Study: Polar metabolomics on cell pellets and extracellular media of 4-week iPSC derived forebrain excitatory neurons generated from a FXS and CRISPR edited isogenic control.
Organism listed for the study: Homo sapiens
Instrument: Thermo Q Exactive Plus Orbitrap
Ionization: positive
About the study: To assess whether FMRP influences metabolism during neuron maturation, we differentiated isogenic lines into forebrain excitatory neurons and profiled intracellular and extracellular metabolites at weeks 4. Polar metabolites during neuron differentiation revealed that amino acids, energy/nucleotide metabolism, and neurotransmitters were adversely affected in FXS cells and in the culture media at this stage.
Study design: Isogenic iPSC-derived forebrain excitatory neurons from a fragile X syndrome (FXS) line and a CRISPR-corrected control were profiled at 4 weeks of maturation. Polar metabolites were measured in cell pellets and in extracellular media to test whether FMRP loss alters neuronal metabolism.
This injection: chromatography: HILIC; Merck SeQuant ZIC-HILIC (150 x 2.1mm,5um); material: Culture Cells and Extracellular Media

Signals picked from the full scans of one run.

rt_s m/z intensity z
146 275.139 1.9e5 -
146 117.074 1.3e5 -
146 174.149 9.4e4 -
146 198.113 6.6e4 -
146 129.055 3.2e4 -
148 192.160 5.5e5 -
148 239.139 5.1e5 1
148 265.129 3.4e5 -
148 198.149 3.3e5 -
148 460.218 2.3e5 -
148 453.344 2.1e5 -
148 216.159 1.4e5 -
148 225.999 1.4e5 -
148 126.092 1.1e5 -
148 261.121 9.2e4 -
148 274.165 9.0e4 -
148 140.107 7.3e4 -
148 213.160 6.6e4 -
148 176.093 5.4e4 -
148 170.154 5.2e4 -
148 211.144 4.8e4 -
148 135.081 4.8e4 -
148 230.139 4.4e4 -
148 168.102 4.3e4 -
148 258.170 4.1e4 -
148 184.170 3.7e4 -
148 182.118 3.6e4 -
149 313.097 5.3e5 1
149 402.212 3.5e5 -
149 488.154 2.9e5 -
149 256.176 2.8e5 -
149 340.260 2.2e5 -
149 194.081 1.6e5 -
149 158.118 1.4e5 -
149 142.086 1.1e5 -
149 307.115 1.1e5 -
149 172.097 8.9e4 -
149 133.086 8.3e4 -
149 201.160 7.0e4 -
149 163.123 5.7e4 -
149 228.123 4.9e4 -
149 216.123 4.6e4 -
149 97.992 3.7e4 -
151 86.061 3.3e5 -
151 145.097 1.9e5 -
151 143.082 1.5e5 -
151 222.099 1.2e5 -
151 282.115 7.6e4 -
151 184.133 6.6e4 -
151 125.038 4.4e4 -
151 192.102 3.9e4 -
151 140.038 3.5e4 -
151 181.097 3.0e4 -
152 99.056 3.0e5 -
152 155.118 1.0e5 -
152 129.066 9.2e4 -
152 260.072 9.2e4 -
152 118.123 9.1e4 -
152 272.186 8.2e4 -
152 131.082 6.6e4 -
152 323.110 6.2e4 -
152 212.149 6.1e4 -
152 150.066 4.9e4 -
152 133.080 4.5e4 -
152 328.296 4.3e4 -
152 142.061 4.2e4 -
152 445.165 3.6e4 -
152 175.119 3.2e4 -
154 158.154 4.2e5 1
154 227.175 2.3e5 -
154 188.128 1.1e5 -
154 633.172 6.9e4 -
154 330.191 5.4e4 -
154 212.085 4.8e4 -
154 144.048 4.5e4 -
154 309.227 4.3e4 -
154 455.185 4.2e4 -
154 87.045 3.3e4 -
154 116.082 3.2e4 -
154 159.077 2.7e4 -
155 85.040 6.5e4 -
155 220.083 5.7e4 -
155 245.101 5.1e4 -
155 146.165 3.4e4 -
156 444.066 2.7e5 1
156 485.092 5.5e4 -
156 799.195 5.5e4 -
156 643.192 4.4e4 -
156 189.114 3.5e4 -
156 162.103 3.3e4 -
158 843.160 1.0e5 -
158 821.177 6.6e4 -
158 212.033 6.2e4 -
158 400.124 4.5e4 -
158 178.098 4.0e4 -
158 178.036 3.7e4 -
158 121.084 3.6e4 -
158 100.025 3.5e4 -
159 422.084 5.7e5 1
159 173.071 1.4e5 -
